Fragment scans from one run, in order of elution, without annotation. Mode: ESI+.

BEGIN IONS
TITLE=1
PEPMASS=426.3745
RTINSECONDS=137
60.083 270
71.089 29
85.029 999
121.103 29
125.137 29
135.120 29
139.112 29
144.105 43
149.137 29
195.179 29
227.135 29
247.255 43
255.171 43
265.261 57
283.205 43
297.219 43
367.294 98
426.375 819
END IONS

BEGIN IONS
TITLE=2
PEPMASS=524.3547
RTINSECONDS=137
73.986 34
85.032 68
86.120 34
117.053 34
147.083 34
173.999 34
184.078 999
192.107 34
195.244 34
267.268 34
283.328 34
292.121 34
301.069 34
309.049 34
395.252 68
424.149 68
428.394 235
524.357 135
END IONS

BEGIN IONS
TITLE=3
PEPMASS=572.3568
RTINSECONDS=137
50.914 32
76.052 65
79.044 32
86.098 65
93.912 32
109.048 32
117.121 32
126.863 32
127.949 32
146.989 32
160.861 32
178.884 32
184.078 999
195.843 32
203.106 32
513.266 65
524.357 65
572.364 162
END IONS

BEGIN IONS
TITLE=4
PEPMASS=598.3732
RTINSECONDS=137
47.915 71
53.932 71
86.102 71
89.986 71
107.940 142
126.940 71
166.146 71
174.799 71
184.079 999
223.151 71
235.796 71
257.110 71
263.162 71
273.896 71
287.028 71
311.264 71
354.389 71
572.381 142
END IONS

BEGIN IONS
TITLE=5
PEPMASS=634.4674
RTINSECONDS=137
66.943 120
80.923 120
84.902 120
131.066 120
147.080 120
184.078 999
184.921 120
190.245 120
211.217 120
214.182 120
233.956 120
239.870 120
247.721 120
252.241 120
493.447 925
516.898 240
593.985 240
598.371 240
END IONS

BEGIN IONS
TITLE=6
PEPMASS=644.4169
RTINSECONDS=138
85.030 112
86.094 112
87.035 112
149.177 112
155.885 112
182.966 112
212.085 112
259.932 112
330.332 112
339.304 112
362.178 112
380.056 112
484.490 224
493.456 337
503.396 999
585.341 337
634.456 224
644.424 561
END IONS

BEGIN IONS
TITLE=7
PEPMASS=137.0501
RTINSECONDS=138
55.027 128
63.066 256
65.016 128
67.036 256
68.030 128
77.046 128
78.024 128
82.043 639
91.961 128
93.030 256
94.070 639
106.041 128
108.073 128
110.041 512
111.008 128
119.039 639
120.044 999
137.051 384
END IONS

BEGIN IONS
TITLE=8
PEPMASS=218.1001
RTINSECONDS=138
44.050 21
83.063 32
84.043 43
91.057 43
98.982 21
117.068 21
118.066 150
128.058 32
130.069 71
137.049 21
140.053 21
145.079 999
146.069 43
147.061 325
156.069 32
157.078 116
173.077 54
176.061 21
END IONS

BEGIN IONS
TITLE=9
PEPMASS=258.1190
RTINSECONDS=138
41.040 38
43.017 38
55.000 38
56.052 38
57.035 114
61.029 38
69.074 76
70.067 114
71.052 38
73.034 76
81.047 38
98.976 76
108.060 152
126.068 999
133.993 76
138.068 76
145.082 247
159.125 76
END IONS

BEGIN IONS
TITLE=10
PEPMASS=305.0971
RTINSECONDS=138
72.078 87
113.064 87
120.037 87
126.073 87
130.072 87
140.130 87
152.097 87
158.082 87
159.033 999
159.916 87
162.911 87
167.202 87
174.075 87
211.082 87
242.067 87
255.319 87
259.097 87
260.098 87
END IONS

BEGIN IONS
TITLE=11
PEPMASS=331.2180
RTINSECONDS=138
69.074 92
72.080 92
76.021 92
81.071 138
85.012 92
95.086 92
96.083 92
97.012 138
98.986 407
100.991 92
121.104 92
132.013 92
210.190 707
251.155 184
268.183 999
285.221 138
286.195 523
314.199 138
END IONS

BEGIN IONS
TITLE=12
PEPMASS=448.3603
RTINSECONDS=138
47.945 85
55.046 85
60.082 170
67.059 170
71.083 85
81.073 85
83.087 85
85.030 425
91.089 85
93.072 85
95.095 85
107.090 170
144.107 170
149.024 170
157.054 170
188.069 170
428.388 886
448.360 999
END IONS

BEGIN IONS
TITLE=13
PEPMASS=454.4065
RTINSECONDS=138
50.975 31
60.082 153
69.894 31
72.082 31
85.029 691
120.086 31
121.095 31
125.098 31
135.123 61
144.102 61
149.137 31
153.107 31
155.009 31
198.818 61
297.224 61
395.322 153
448.372 61
454.407 999
END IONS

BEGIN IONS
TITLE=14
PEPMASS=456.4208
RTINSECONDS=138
60.080 177
85.032 768
95.112 59
144.105 118
160.041 59
203.783 59
213.167 59
256.779 59
282.267 59
295.306 59
313.318 59
331.848 59
332.363 59
337.869 59
359.143 59
397.339 177
454.398 355
456.425 999
END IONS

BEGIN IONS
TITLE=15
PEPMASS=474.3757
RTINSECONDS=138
60.081 152
67.053 76
69.074 76
72.072 76
77.018 76
81.073 76
83.081 76
85.034 152
86.096 76
87.063 76
88.940 76
91.053 76
107.087 152
109.102 152
153.097 152
361.133 304
456.422 152
474.373 999
END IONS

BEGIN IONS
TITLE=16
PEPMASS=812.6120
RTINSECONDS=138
44.051 170
184.078 999
190.938 85
193.148 85
230.255 85
361.288 936
452.342 170
488.539 170
502.321 340
653.493 170
671.550 255
727.540 425
753.526 170
754.576 340
756.592 904
768.557 170
774.627 910
794.534 170
END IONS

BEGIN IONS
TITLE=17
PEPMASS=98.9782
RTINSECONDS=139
41.013 333
42.036 666
43.021 666
44.016 285
54.037 999
55.015 333
56.967 999
58.053 333
58.895 333
60.046 333
67.043 333
68.989 333
71.062 666
71.957 333
81.045 999
82.038 333
91.083 333
91.909 333
END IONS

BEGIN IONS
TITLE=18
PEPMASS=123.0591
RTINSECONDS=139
40.019 13
41.027 26
42.035 255
44.013 13
51.024 20
52.020 20
53.040 106
65.004 13
78.035 279
80.051 999
82.052 13
96.048 33
106.031 35
123.058 139
END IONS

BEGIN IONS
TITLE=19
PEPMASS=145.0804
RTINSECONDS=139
42.036 50
44.051 50
54.040 50
55.022 50
61.057 50
62.931 504
65.044 50
80.051 149
82.029 149
91.058 999
97.077 99
99.052 99
103.956 99
117.056 99
118.071 862
128.056 99
131.969 149
145.080 149
END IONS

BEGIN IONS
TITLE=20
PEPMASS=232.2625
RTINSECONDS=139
43.056 400
44.051 400
52.959 200
56.965 200
57.073 400
58.063 200
62.063 400
63.059 200
69.061 200
71.087 799
80.921 200
83.087 200
84.044 200
85.032 200
85.985 200
86.101 200
212.245 599
230.261 999
END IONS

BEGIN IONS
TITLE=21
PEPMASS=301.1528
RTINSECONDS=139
57.071 500
77.022 500
84.052 500
90.015 500
130.050 500
132.946 500
136.070 999
137.064 500
151.053 999
166.919 500
187.050 500
201.036 999
204.046 500
208.105 500
210.786 500
224.038 500
232.092 500
232.994 500
END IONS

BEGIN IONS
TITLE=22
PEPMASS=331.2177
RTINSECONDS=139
74.007 58
86.009 58
87.026 58
93.070 96
95.092 58
97.016 137
98.986 174
109.102 58
132.014 58
137.046 96
149.141 58
173.138 96
210.192 999
225.139 77
251.155 143
268.178 570
286.192 502
314.189 180
END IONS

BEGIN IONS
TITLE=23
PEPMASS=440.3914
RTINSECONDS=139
59.050 90
60.081 90
67.058 90
73.005 90
82.899 90
85.033 644
98.992 90
100.877 90
104.109 180
107.081 90
116.062 90
157.040 180
210.198 180
225.137 180
268.190 180
314.199 180
381.320 180
440.391 999
END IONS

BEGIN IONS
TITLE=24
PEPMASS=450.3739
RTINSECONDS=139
55.003 136
60.084 271
81.069 271
85.032 543
86.013 136
90.886 136
95.100 136
97.073 271
109.108 136
123.089 136
137.138 136
150.105 271
166.208 136
171.070 136
180.008 136
201.810 136
440.382 271
450.374 999
END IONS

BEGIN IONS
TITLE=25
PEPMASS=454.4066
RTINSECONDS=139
60.084 90
85.030 856
97.105 36
120.084 36
135.120 18
139.117 36
144.109 18
146.982 18
149.139 36
157.054 36
256.198 36
269.187 36
282.285 36
283.202 54
297.214 54
311.232 54
395.341 72
454.403 999
END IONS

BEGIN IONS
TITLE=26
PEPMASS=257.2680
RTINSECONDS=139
56.022 75
60.084 75
71.086 75
82.066 75
89.074 298
91.057 75
93.051 75
120.053 75
128.898 149
138.063 75
138.992 75
143.038 75
158.017 75
176.108 75
199.090 75
230.269 75
239.102 75
257.268 999
END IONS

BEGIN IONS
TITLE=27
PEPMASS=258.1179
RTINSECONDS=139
43.020 23
45.037 23
46.985 23
55.020 46
57.035 70
67.056 46
69.034 46
73.031 46
85.034 46
93.069 46
95.088 46
97.073 23
98.980 46
108.058 116
126.069 999
138.073 46
146.059 46
158.983 46
END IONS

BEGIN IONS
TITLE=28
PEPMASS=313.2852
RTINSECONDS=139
45.968 250
55.054 250
57.070 999
58.066 250
69.070 250
71.088 250
81.079 250
83.087 749
85.090 250
86.015 250
89.057 250
91.057 749
95.086 500
109.102 250
120.084 500
126.066 500
136.069 500
258.265 500
END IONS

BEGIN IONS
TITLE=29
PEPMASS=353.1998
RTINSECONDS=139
40.961 250
57.072 250
58.042 250
104.058 250
107.052 250
107.972 500
139.064 250
149.019 250
179.093 250
182.985 250
210.194 250
221.073 250
221.881 250
225.154 250
236.128 250
249.208 250
272.854 250
275.220 999
END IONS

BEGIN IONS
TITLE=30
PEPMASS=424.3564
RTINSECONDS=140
52.945 250
55.056 250
60.081 500
69.070 250
78.069 250
81.069 250
85.032 999
89.062 500
101.887 250
102.070 250
107.089 250
108.057 250
108.894 250
136.898 250
139.004 250
141.091 250
184.870 500
248.915 500
END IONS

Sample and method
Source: Homo sapiens
Mass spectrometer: ABI Sciex 6600 TripleTOF
Study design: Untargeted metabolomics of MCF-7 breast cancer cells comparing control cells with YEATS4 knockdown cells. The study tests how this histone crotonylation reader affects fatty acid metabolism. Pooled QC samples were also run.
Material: breast cancer cells
Strain: MCF-7
Genotype: wild type
Sample: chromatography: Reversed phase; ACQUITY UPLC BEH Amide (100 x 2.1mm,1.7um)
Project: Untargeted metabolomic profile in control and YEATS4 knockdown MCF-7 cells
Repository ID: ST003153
